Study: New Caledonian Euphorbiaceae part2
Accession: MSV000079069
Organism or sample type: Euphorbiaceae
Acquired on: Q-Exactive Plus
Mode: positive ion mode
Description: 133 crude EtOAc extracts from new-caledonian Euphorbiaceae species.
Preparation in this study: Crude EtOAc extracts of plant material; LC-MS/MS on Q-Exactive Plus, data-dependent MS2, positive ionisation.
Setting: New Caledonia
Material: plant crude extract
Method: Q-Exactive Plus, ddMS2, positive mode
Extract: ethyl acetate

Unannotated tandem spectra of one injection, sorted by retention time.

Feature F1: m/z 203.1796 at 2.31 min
mzs = { 203.1794, 147.1168, 133.1012, 95.0859, 109.1015, 105.0702, 119.0857, 161.1324, 121.1014, 107.0858, 81.0704, 84.9603, 123.1171, 175.1481, 69.0705, 148.1198, 93.0704, 83.0861 };
intensities = { 100, 88, 58, 54, 51, 44, 43, 29, 25, 22, 21, 14, 13, 12, 12, 8, 8, 7 };

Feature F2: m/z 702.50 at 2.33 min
mzs = { 701.4931, 702.4963 };
intensities = { 100, 87 };

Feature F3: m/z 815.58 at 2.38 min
mzs = { 815.5803, 230.0144, 544.7708 };
intensities = { 100, 1, 1 };

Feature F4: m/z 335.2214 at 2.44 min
mzs = { 107.0857, 165.0909, 135.0804, 147.0804, 93.0702, 123.0805, 135.1167, 137.0960, 121.1012, 119.0857, 149.0959, 109.1014, 95.0859, 145.1011, 133.1010, 281.1895, 81.0703, 253.1946 };
intensities = { 100, 87, 87, 62, 59, 58, 54, 50, 48, 43, 42, 38, 38, 37, 32, 30, 27, 27 };

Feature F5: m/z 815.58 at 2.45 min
mzs = { 815.5792, 685.2665, 230.0544 };
intensities = { 100, 1, 1 };

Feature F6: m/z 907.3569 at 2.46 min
mzs = { 465.1725, 466.1759, 333.1302, 447.1622, 334.1341, 385.1621, 215.1040, 315.1201 };
intensities = { 100, 17, 12, 3, 1, 1, 1, 1 };

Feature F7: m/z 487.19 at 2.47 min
mzs = { 412.1490, 487.1936, 394.1391, 413.1520, 397.1253, 382.1384, 383.1458, 395.1407, 114.0917, 379.1156, 411.1424, 398.1293, 367.1149, 363.1191, 457.1830, 425.1562, 381.1323, 365.1334 };
intensities = { 100, 41, 20, 20, 18, 15, 8, 7, 7, 5, 5, 4, 4, 4, 3, 2, 1, 1 };

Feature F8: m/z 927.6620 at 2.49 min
mzs = { 927.6619, 64.6219 };
intensities = { 100, 2 };

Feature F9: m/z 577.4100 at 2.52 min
mzs = { 577.4122, 114.0916 };
intensities = { 100, 2 };

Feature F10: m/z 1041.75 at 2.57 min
mzs = { 1041.7477, 1040.7451 };
intensities = { 100, 78 };

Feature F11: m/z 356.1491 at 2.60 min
mzs = { 284.0914, 356.1488, 114.0916, 285.0947, 338.1384, 63.9354, 255.1695, 170.1536 };
intensities = { 100, 30, 18, 14, 3, 1, 1, 1 };

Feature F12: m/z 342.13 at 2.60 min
mzs = { 324.1226, 114.0915, 325.1256, 240.0647, 254.0806, 115.0950, 266.0796, 296.1279, 228.1597, 309.0982, 161.0596, 342.1339, 311.1283, 281.1044, 265.0859, 137.0596 };
intensities = { 100, 20, 17, 4, 2, 2, 2, 2, 2, 1, 1, 1, 1, 1, 1, 1 };

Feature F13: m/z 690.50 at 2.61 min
mzs = { 690.4960, 114.0917 };
intensities = { 100, 1 };

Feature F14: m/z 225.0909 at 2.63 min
mzs = { 166.0776, 179.0853, 225.0909, 141.0698, 165.0696, 91.0546, 197.0960, 169.1010, 147.0439, 115.0543, 157.0648, 165.0066, 103.0545, 155.0853, 153.0696, 167.0826, 107.0494, 129.0699 };
intensities = { 100, 55, 51, 51, 49, 46, 36, 27, 27, 26, 18, 17, 15, 15, 14, 14, 12, 11 };

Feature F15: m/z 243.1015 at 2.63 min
mzs = { 147.0439, 165.0544, 137.0596, 81.0703, 119.0492, 95.0495, 109.0650, 243.1011, 91.0545, 121.0285, 148.0473, 166.0580, 123.0440, 84.9598, 67.0548, 105.0702, 103.0545, 121.0648 };
intensities = { 100, 73, 18, 15, 13, 10, 9, 9, 8, 8, 7, 7, 5, 3, 2, 2, 2, 2 };

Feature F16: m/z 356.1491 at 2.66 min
mzs = { 284.0913, 356.1488, 285.0947, 338.1382, 114.0917 };
intensities = { 100, 53, 14, 5, 2 };

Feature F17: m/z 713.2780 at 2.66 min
mzs = { 205.0470, 425.1564, 293.0992, 307.1148, 412.1488, 713.2766, 206.0504, 426.1595, 114.0914, 249.0731, 413.1552, 305.0989, 382.1375, 394.1379, 308.1186, 323.1104, 397.1242, 294.1031 };
intensities = { 100, 32, 28, 27, 13, 8, 5, 5, 5, 4, 4, 3, 3, 3, 3, 3, 3, 2 };

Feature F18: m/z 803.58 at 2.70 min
mzs = { 802.5780, 803.5814 };
intensities = { 100, 99 };

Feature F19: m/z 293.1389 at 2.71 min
mzs = { 155.0704, 139.0755, 137.0599, 109.0652, 151.0755, 127.0756, 95.0497, 111.0444, 107.0496, 81.0705, 179.0705, 293.1383, 156.0737, 91.0549, 189.0914, 275.1273, 85.0653, 140.0789 };
intensities = { 100, 72, 65, 64, 21, 17, 15, 13, 12, 11, 10, 10, 7, 7, 6, 6, 6, 5 };

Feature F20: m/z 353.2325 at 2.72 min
mzs = { 135.0805, 121.1014, 107.0859, 149.0962, 93.0703, 135.1168, 145.1012, 119.0858, 137.0961, 133.1013, 229.1589, 159.1169, 353.2321, 257.1901, 109.1014, 163.1116, 95.0859, 161.0961 };
intensities = { 100, 49, 40, 31, 27, 26, 22, 22, 21, 20, 19, 19, 15, 15, 12, 12, 12, 12 };

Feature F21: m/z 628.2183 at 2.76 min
mzs = { 404.1123, 476.1701, 628.2163, 405.1159, 256.0966, 556.1604, 338.1383, 477.1741, 254.0807, 266.0804, 114.0915, 372.0831, 458.1577, 418.1282, 362.1025, 280.0956, 242.0806, 151.0392 };
intensities = { 100, 23, 19, 17, 11, 6, 5, 5, 5, 5, 4, 2, 2, 2, 1, 1, 1, 1 };

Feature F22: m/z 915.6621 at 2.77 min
mzs = { 915.6608, 63.9164 };
intensities = { 100, 3 };

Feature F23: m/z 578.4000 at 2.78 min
mzs = { 578.3961, 380.2525, 333.2151, 493.3351, 446.2978, 114.0917, 447.3012, 494.3377, 362.2401, 381.2534 };
intensities = { 100, 2, 2, 2, 1, 1, 1, 1, 1, 1 };

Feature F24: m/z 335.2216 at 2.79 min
mzs = { 165.0908, 107.0857, 135.0803, 135.1167, 123.0804, 93.0702, 147.0802, 149.0959, 335.2206, 137.0958, 119.0855, 121.1012, 133.1011, 145.1010, 109.1014, 317.2101, 95.0859, 281.1900 };
intensities = { 100, 89, 88, 60, 56, 54, 45, 37, 35, 35, 35, 33, 30, 30, 26, 24, 22, 21 };

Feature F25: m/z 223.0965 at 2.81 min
mzs = { 205.0857, 177.0908, 223.0961, 206.0890, 195.1013, 62.0191, 178.0941 };
intensities = { 100, 30, 25, 13, 3, 3, 3 };

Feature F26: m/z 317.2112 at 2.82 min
mzs = { 317.2107, 135.0804, 107.0858, 299.1998, 95.0860, 121.1013, 119.0858, 229.1582, 133.1009, 145.1012, 121.0651, 159.1165, 211.1484, 171.1167, 81.0703, 109.1014, 187.1118, 253.1948 };
intensities = { 100, 82, 68, 67, 66, 64, 62, 61, 53, 49, 48, 47, 45, 44, 44, 44, 42, 42 };

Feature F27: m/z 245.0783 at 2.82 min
mzs = { 231.0523, 245.0783, 185.9640, 167.9537, 148.0472, 81.0704, 185.0053, 166.0580, 147.0442, 166.9957, 185.0596, 185.0957, 212.8964, 184.9685 };
intensities = { 100, 19, 5, 5, 3, 2, 2, 2, 1, 1, 1, 1, 1, 1 };

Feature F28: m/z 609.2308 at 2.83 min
mzs = { 412.1487, 394.1382, 397.1248, 382.1385, 413.1526, 609.2299, 379.1147, 234.0859, 411.1411, 383.1438, 363.1198, 576.3807, 114.0915, 395.1416, 381.1306, 367.1147, 364.1250, 398.1275 };
intensities = { 100, 32, 31, 26, 20, 18, 12, 9, 9, 9, 8, 7, 6, 6, 6, 5, 4, 4 };

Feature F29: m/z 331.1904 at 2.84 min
mzs = { 313.1794, 171.1167, 225.1634, 314.1826, 295.1690, 211.1119, 213.1272, 197.1322, 211.1477, 183.1168, 267.1739, 114.0916, 185.1324, 64.0868, 253.1583, 239.1789, 249.1636, 83.0496 };
intensities = { 100, 29, 23, 17, 17, 14, 12, 11, 11, 11, 10, 10, 10, 9, 9, 9, 8, 7 };

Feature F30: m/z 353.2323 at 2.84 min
mzs = { 135.0804, 121.1013, 149.0960, 107.0858, 324.1226, 353.2300, 145.1012, 93.0702, 119.0856, 229.1588, 105.0338, 137.0961, 135.1167, 163.1116, 133.1011, 95.0858, 257.1899, 114.0915 };
intensities = { 100, 66, 51, 50, 47, 44, 40, 33, 31, 27, 27, 26, 23, 23, 22, 18, 17, 17 };

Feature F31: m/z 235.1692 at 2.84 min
mzs = { 235.1690, 217.1584, 81.0340, 95.0496, 109.0650, 147.0802, 95.0859, 123.1170, 199.1476, 135.1167, 133.1011, 109.1014, 121.0649, 107.0858, 121.1013, 113.9637, 119.0857, 161.0960 };
intensities = { 100, 71, 44, 42, 42, 37, 35, 33, 26, 25, 25, 24, 24, 24, 22, 22, 22, 21 };

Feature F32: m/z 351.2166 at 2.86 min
mzs = { 135.0804, 149.0959, 121.1013, 107.0857, 119.0856, 133.1012, 179.1065, 161.0960, 157.1010, 175.1114, 123.0806, 95.0858, 333.2048, 315.1953, 137.0961, 227.1426, 105.0699, 351.2163 };
intensities = { 100, 33, 33, 28, 22, 20, 20, 17, 15, 15, 15, 14, 14, 14, 14, 11, 10, 10 };

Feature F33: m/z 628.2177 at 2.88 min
mzs = { 404.1125, 476.1697, 628.2164, 405.1157, 256.0965, 556.1603, 266.0809, 338.1381, 477.1735, 254.0808, 114.0913, 458.1608, 557.1606, 362.1022, 418.1282, 538.1473, 525.1386, 372.0867 };
intensities = { 100, 22, 18, 17, 11, 5, 5, 5, 5, 4, 4, 2, 2, 2, 2, 2, 1, 1 };

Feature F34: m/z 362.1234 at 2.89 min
mzs = { 330.0967, 272.0548, 315.0732, 331.1000, 287.0784, 273.0583, 244.0599, 256.0599, 316.0767, 302.1019, 274.1072, 288.0811, 257.0669, 300.0500, 242.0802, 114.0918, 228.0648, 167.0697 };
intensities = { 100, 55, 20, 17, 14, 8, 6, 3, 3, 3, 3, 2, 2, 2, 2, 1, 1, 1 };

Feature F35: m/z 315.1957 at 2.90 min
mzs = { 215.1429, 95.0859, 233.1172, 107.0858, 315.1946, 121.1012, 197.1325, 161.0959, 135.0804, 187.1113, 163.0753, 173.0960, 213.1275, 297.1842, 133.1014, 269.1894, 123.0806, 159.0804 };
intensities = { 100, 54, 51, 47, 42, 33, 31, 31, 29, 29, 27, 25, 23, 23, 21, 19, 19, 19 };

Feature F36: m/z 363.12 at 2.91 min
mzs = { 330.0935, 272.0523, 331.0967, 315.0699, 273.0555, 287.0756, 244.0578, 316.0739, 332.0994, 288.0796, 256.0576, 302.0991, 274.1041, 245.0616, 257.0640, 300.0465, 228.0618, 274.0577 };
intensities = { 100, 68, 49, 25, 23, 16, 11, 9, 6, 6, 5, 4, 3, 3, 3, 3, 2, 2 };

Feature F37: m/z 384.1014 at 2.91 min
mzs = { 310.0651, 338.0597, 384.1008, 264.0237, 114.0903, 295.0420, 294.0696, 279.0465, 354.0531, 311.0681, 252.0237, 339.0629, 326.0599, 330.0915, 280.0534, 322.0650, 265.0270, 163.0373 };
intensities = { 100, 90, 73, 60, 35, 33, 27, 21, 16, 15, 15, 12, 10, 10, 8, 8, 7, 5 };

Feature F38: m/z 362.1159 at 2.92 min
mzs = { 330.0903, 272.0494, 315.0675, 331.0937, 287.0727, 273.0529, 244.0549, 302.0955, 256.0553, 316.0715, 274.1007, 167.0666, 242.0760, 300.0499, 257.0622, 181.0821, 288.0758, 301.0600 };
intensities = { 100, 54, 20, 16, 15, 7, 6, 3, 3, 3, 3, 2, 2, 2, 2, 1, 1, 1 };

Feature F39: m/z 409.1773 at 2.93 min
mzs = { 59.0486, 333.1261, 155.0670, 191.0662, 179.0665, 287.1214, 315.1160, 137.0569, 301.1005, 273.1060, 163.0718, 109.0628, 209.0758, 227.1016, 151.0722, 197.0766, 259.1276, 305.1317 };
intensities = { 100, 49, 49, 47, 40, 38, 34, 29, 28, 27, 26, 24, 21, 21, 20, 19, 19, 18 };

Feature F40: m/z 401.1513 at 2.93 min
mzs = { 315.0808, 167.0675, 330.1040, 217.0822, 107.0476, 343.1117, 159.0778, 247.0924, 291.0959, 316.0848, 187.0722, 263.1021, 368.1180, 271.0919, 353.0960, 308.0982, 337.1013, 323.1222 };
intensities = { 100, 99, 64, 54, 33, 29, 23, 20, 19, 18, 15, 14, 14, 13, 13, 12, 12, 12 };

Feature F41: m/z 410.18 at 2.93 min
mzs = { 59.0489, 155.0677, 191.0669, 179.0672, 333.1273, 114.0897, 287.1233, 137.0574, 109.0633, 273.1075, 163.0724, 315.1173, 301.1016, 209.0767, 197.0775, 151.0726, 255.0973, 227.1025 };
intensities = { 100, 45, 39, 29, 29, 28, 25, 25, 24, 23, 23, 23, 18, 17, 16, 16, 15, 15 };

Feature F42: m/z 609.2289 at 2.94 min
mzs = { 412.1475, 397.1241, 394.1372, 382.1364, 609.2275, 413.1512, 383.1445, 379.1144, 395.1406, 381.1296, 363.1169, 114.0912, 411.1395, 135.0436, 398.1310, 234.0851, 367.1118, 311.2927 };
intensities = { 100, 30, 29, 23, 18, 17, 11, 10, 8, 8, 7, 7, 7, 6, 6, 5, 5, 4 };

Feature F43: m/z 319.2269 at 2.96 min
mzs = { 121.1013, 137.0961, 199.1481, 145.1012, 107.0858, 319.2257, 93.0703, 123.0805, 283.2053, 119.0856, 109.1013, 209.1324, 131.0857, 163.1121, 171.1166, 159.1165, 81.0704, 149.0959 };
intensities = { 100, 89, 87, 87, 83, 77, 74, 63, 53, 48, 47, 45, 45, 43, 41, 41, 41, 41 };

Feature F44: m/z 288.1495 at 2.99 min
mzs = { 195.0915, 288.1490, 196.0949, 94.0655, 271.0594, 92.0497, 243.0643, 119.0857, 95.0857, 107.0857, 121.1013 };
intensities = { 100, 68, 10, 9, 4, 1, 1, 1, 1, 1, 1 };

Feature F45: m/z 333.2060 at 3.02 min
mzs = { 107.0857, 135.0804, 93.0702, 315.1943, 135.1166, 83.0495, 215.1434, 147.0803, 333.2044, 119.0856, 133.1012, 187.1114, 125.0959, 297.1842, 173.0962, 209.1324, 163.0751, 161.0956 };
intensities = { 100, 82, 47, 28, 25, 23, 23, 22, 22, 22, 21, 19, 19, 19, 18, 18, 18, 17 };

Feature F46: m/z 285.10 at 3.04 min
mzs = { 252.0649, 282.0757, 241.0732, 253.0675, 283.0794, 256.0966, 269.0674, 256.0610, 242.0766, 251.0577, 270.0713, 159.1170, 95.0857, 257.1004 };
intensities = { 100, 62, 29, 26, 20, 18, 18, 7, 7, 7, 6, 5, 5, 5 };

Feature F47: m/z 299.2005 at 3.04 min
mzs = { 161.0960, 299.2001, 119.0857, 95.0857, 213.1272, 133.1012, 253.1940, 105.0701, 197.1316, 281.1895, 109.1013, 55.0184, 147.0804, 145.1010, 183.1168, 223.1481, 211.1109, 157.1014 };
intensities = { 100, 98, 85, 57, 48, 46, 46, 45, 45, 45, 39, 37, 37, 36, 35, 34, 33, 33 };

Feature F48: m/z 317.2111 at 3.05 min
mzs = { 217.1221, 215.1427, 299.2001, 285.0389, 218.1258, 317.2108, 95.0858, 271.2050, 107.0857, 173.0961, 159.0799, 121.1011, 197.1323, 133.1014, 171.1167, 119.0857, 203.1066, 229.1223 };
intensities = { 100, 26, 14, 12, 12, 11, 10, 9, 9, 7, 7, 6, 6, 5, 5, 5, 5, 5 };

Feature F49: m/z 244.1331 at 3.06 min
mzs = { 188.0705, 244.1330, 189.0740, 158.0600, 130.0652 };
intensities = { 100, 23, 10, 4, 1 };

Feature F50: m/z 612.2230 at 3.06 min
mzs = { 404.1125, 612.2222, 322.1433, 460.1750, 256.0964, 405.1159, 556.1597, 461.1784, 254.0807, 266.0807, 323.1469, 308.1276, 292.0966, 557.1613, 538.1500, 257.0991, 205.0855, 362.1001 };
intensities = { 100, 27, 24, 21, 16, 16, 7, 5, 4, 4, 4, 3, 2, 2, 2, 2, 2, 1 };

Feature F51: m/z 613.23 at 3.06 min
mzs = { 404.1125, 405.1157, 322.1433, 256.0965, 460.1751, 613.2257, 461.1779, 323.1466, 266.0806, 406.1186, 556.1600, 254.0809, 257.0995, 308.1270, 557.1633, 292.0964, 205.0857, 372.0840 };
intensities = { 100, 39, 26, 19, 18, 14, 10, 8, 5, 5, 5, 5, 4, 4, 3, 3, 2, 2 };

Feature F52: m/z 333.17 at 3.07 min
mzs = { 197.1322, 135.0804, 107.0858, 333.1688, 63.9508, 303.1588, 315.1581, 97.0650, 255.1734, 177.0910, 93.0702, 109.1014, 119.0854, 283.1686, 133.1009, 161.0961, 163.0746, 159.0805 };
intensities = { 100, 84, 84, 53, 51, 46, 41, 38, 36, 35, 35, 34, 33, 31, 31, 29, 29, 29 };

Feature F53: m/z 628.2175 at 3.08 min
mzs = { 404.1124, 628.2172, 405.1158, 556.1595, 338.1374, 256.0966, 476.1711, 254.0816, 266.0805, 557.1637, 324.1220, 308.0911, 114.0908, 538.1491, 151.0381, 418.1292 };
intensities = { 100, 23, 16, 9, 7, 6, 6, 4, 4, 3, 2, 2, 2, 2, 2, 2 };

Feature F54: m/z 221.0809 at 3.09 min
mzs = { 221.0807, 206.0572, 203.0701, 207.0608, 177.0906, 162.0678, 177.0546, 193.0856, 165.0544, 174.9856, 107.0856, 81.0698, 95.0855 };
intensities = { 100, 21, 3, 2, 1, 1, 1, 1, 1, 1, 1, 1, 1 };

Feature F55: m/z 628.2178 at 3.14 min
mzs = { 404.1123, 628.2157, 405.1154, 556.1589, 338.1371, 476.1696, 256.0964, 254.0809, 266.0806, 65.9413, 324.1212, 538.1484, 557.1589, 242.0811, 339.1429, 123.0442, 151.0384, 114.0918 };
intensities = { 100, 26, 18, 14, 6, 6, 5, 5, 4, 2, 2, 2, 1, 1, 1, 1, 1, 1 };

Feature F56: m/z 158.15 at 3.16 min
mzs = { 106.9921, 128.9507, 125.0025, 55.9351, 158.1537, 135.9452, 102.0916, 97.0079, 78.9974, 146.9611, 117.9595, 107.9506, 90.9480, 153.9556, 88.9688, 114.9716, 72.9376, 117.9348 };
intensities = { 100, 79, 79, 60, 55, 40, 24, 24, 19, 19, 14, 13, 13, 11, 11, 9, 9, 9 };

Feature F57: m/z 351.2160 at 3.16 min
mzs = { 135.0803, 351.2136, 315.1953, 149.0961, 333.2042, 107.0857, 121.1012, 201.1272, 115.0390, 95.0859, 119.0858, 255.1745, 114.0914, 133.1011, 123.0805, 79.0217, 273.9252, 136.0841 };
intensities = { 100, 54, 38, 33, 31, 18, 17, 17, 12, 12, 11, 11, 9, 6, 6, 6, 6, 6 };

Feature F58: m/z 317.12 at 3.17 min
mzs = { 286.0706, 287.0739, 301.0941, 299.2001, 302.0973, 317.1211, 288.0760, 257.1533, 185.1323, 258.0755, 239.1790, 171.1166, 285.1479, 267.1374, 253.1949, 300.2035, 107.0857, 239.1431 };
intensities = { 100, 39, 14, 11, 7, 6, 5, 3, 2, 2, 2, 2, 2, 2, 2, 2, 2, 2 };

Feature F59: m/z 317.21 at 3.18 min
mzs = { 286.0706, 287.0739, 302.0972, 299.2001, 301.0940, 257.1533, 288.0760, 285.1481, 267.1378, 239.1425, 227.1428, 258.0757, 185.1325, 93.0702, 171.1166, 255.1379, 107.0857, 197.1320 };
intensities = { 100, 96, 16, 13, 12, 11, 10, 8, 7, 6, 5, 4, 4, 3, 3, 3, 3, 3 };

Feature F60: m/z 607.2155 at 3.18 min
mzs = { 410.1329, 395.1092, 411.1357, 607.2134, 123.0440, 89.0600, 163.0381, 409.1222, 127.8850, 165.0546, 384.0801, 55.9425 };
intensities = { 100, 27, 13, 12, 4, 4, 3, 3, 3, 3, 3, 2 };

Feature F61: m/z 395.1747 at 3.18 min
mzs = { 98.0967, 311.1168, 182.1538, 312.1196, 99.1000, 114.0915, 96.0810, 395.1726, 294.0890, 57.0705, 85.0652, 329.1970, 183.1574, 293.1060, 214.0282 };
intensities = { 100, 53, 16, 7, 5, 2, 2, 2, 2, 2, 2, 2, 2, 1, 1 };

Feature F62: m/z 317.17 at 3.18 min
mzs = { 286.0706, 287.0738, 301.0939, 302.0972, 257.1532, 285.1480, 299.2000, 288.0760, 267.1376, 239.1427, 227.1428, 258.0761, 93.0702, 95.0858, 185.1319, 268.0601, 171.1167, 249.1277 };
intensities = { 100, 39, 15, 7, 6, 5, 5, 4, 4, 3, 2, 2, 2, 1, 1, 1, 1, 1 };

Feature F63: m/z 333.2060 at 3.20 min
mzs = { 255.1741, 133.1012, 215.1432, 173.1322, 315.1955, 107.0856, 283.1690, 95.0859, 135.0803, 333.2058, 191.1427, 161.0959, 213.1274, 145.1006, 119.0857, 171.1168, 219.1377, 173.0959 };
intensities = { 100, 82, 78, 71, 70, 67, 64, 61, 59, 56, 54, 53, 51, 44, 42, 42, 42, 41 };

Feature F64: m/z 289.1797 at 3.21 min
mzs = { 289.1794, 185.0960, 135.0441, 161.0961, 121.1014, 177.0907, 271.1689, 175.0750, 163.0754, 187.1106, 173.0962, 95.0857, 189.0906, 135.0804, 253.1585, 137.0596, 201.0908, 186.0992 };
intensities = { 100, 13, 6, 4, 4, 3, 3, 3, 2, 2, 2, 2, 2, 2, 2, 2, 2, 2 };

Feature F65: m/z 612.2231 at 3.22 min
mzs = { 404.1123, 322.1432, 612.2222, 460.1748, 256.0963, 405.1158, 556.1597, 266.0806, 461.1778, 254.0804, 323.1469, 308.1269, 292.0970, 257.1001, 362.1019, 557.1624, 538.1491, 137.0591 };
intensities = { 100, 24, 22, 20, 17, 17, 7, 5, 5, 4, 4, 3, 2, 2, 2, 2, 1, 1 };

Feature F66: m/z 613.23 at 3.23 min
mzs = { 404.1123, 405.1157, 322.1432, 256.0964, 460.1748, 613.2255, 461.1784, 323.1463, 266.0806, 556.1588, 254.0808, 406.1194, 257.0995, 557.1644, 292.0952, 308.1273, 242.0807, 362.1008 };
intensities = { 100, 38, 26, 20, 19, 13, 11, 7, 5, 5, 5, 4, 4, 3, 3, 3, 2, 2 };

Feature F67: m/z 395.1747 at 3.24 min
mzs = { 98.0967, 311.1168, 182.1538, 312.1192, 99.0999, 395.1738, 96.0810, 57.0706, 114.0912, 85.0655, 294.0895, 183.1570, 293.1057, 329.1969, 214.0282 };
intensities = { 100, 53, 16, 7, 5, 2, 2, 2, 2, 2, 2, 2, 1, 1, 1 };

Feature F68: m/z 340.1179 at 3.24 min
mzs = { 282.0756, 340.1173, 283.0788, 268.0594, 267.0521, 322.1071, 286.0704, 242.0807, 114.0915, 131.0490, 137.0598, 294.1110, 291.1013, 323.1082, 163.0751, 312.1230, 263.1056, 269.0634 };
intensities = { 100, 32, 14, 12, 12, 12, 6, 5, 4, 3, 3, 2, 2, 2, 2, 2, 1, 1 };

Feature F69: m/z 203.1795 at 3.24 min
mzs = { 203.1793, 147.1167, 95.0858, 133.1011, 109.1014, 119.0856, 107.0857, 105.0701, 121.1013, 161.1323, 81.0704, 175.1480, 84.9601, 123.1169, 93.0702, 69.0704, 148.1197, 67.0547 };
intensities = { 100, 58, 49, 35, 35, 29, 25, 23, 23, 21, 19, 16, 11, 9, 8, 8, 6, 4 };

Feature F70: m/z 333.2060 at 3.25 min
mzs = { 121.1013, 151.0753, 315.1944, 109.1014, 205.0861, 105.0701, 123.0805, 107.0858, 231.1019, 133.0649, 287.1994, 95.0859, 149.0962, 333.2052, 135.0803, 133.1011, 269.1892, 135.1168 };
intensities = { 100, 21, 16, 16, 16, 15, 14, 14, 14, 14, 13, 13, 12, 12, 12, 12, 12, 11 };

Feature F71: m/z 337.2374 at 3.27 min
mzs = { 151.1117, 137.0961, 121.1013, 145.1012, 93.0703, 119.0857, 163.1117, 173.1324, 337.2364, 157.1011, 133.1012, 107.0858, 109.1014, 135.1167, 231.1744, 185.1323, 105.0702, 147.1168 };
intensities = { 100, 74, 47, 31, 29, 21, 19, 18, 18, 15, 14, 14, 14, 11, 11, 11, 11, 10 };

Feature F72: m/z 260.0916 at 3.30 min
mzs = { 260.0913, 245.0677, 230.0444, 244.0601, 199.0627, 246.0709, 231.0500, 216.0648, 214.0497 };
intensities = { 100, 15, 6, 4, 2, 1, 1, 1, 1 };

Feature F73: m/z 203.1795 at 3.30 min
mzs = { 203.1792, 147.1166, 105.0701, 133.1011, 95.0858, 119.0856, 109.1013, 161.1322, 81.0703, 107.0857, 121.1012, 69.0704, 123.1167, 175.1479, 84.9601, 93.0702, 148.1198, 67.0548 };
intensities = { 100, 90, 58, 56, 49, 47, 47, 34, 25, 25, 23, 15, 14, 13, 11, 9, 9, 6 };

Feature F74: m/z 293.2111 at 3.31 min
mzs = { 107.0857, 81.0703, 67.0547, 275.2001, 133.1010, 93.0700, 95.0857, 105.0701, 97.1016, 147.1169, 79.0548, 121.1014, 149.0959, 83.0860, 125.0963, 109.1011, 119.0853, 69.0703 };
intensities = { 100, 94, 75, 72, 59, 58, 57, 49, 48, 46, 44, 43, 41, 39, 39, 38, 37, 34 };
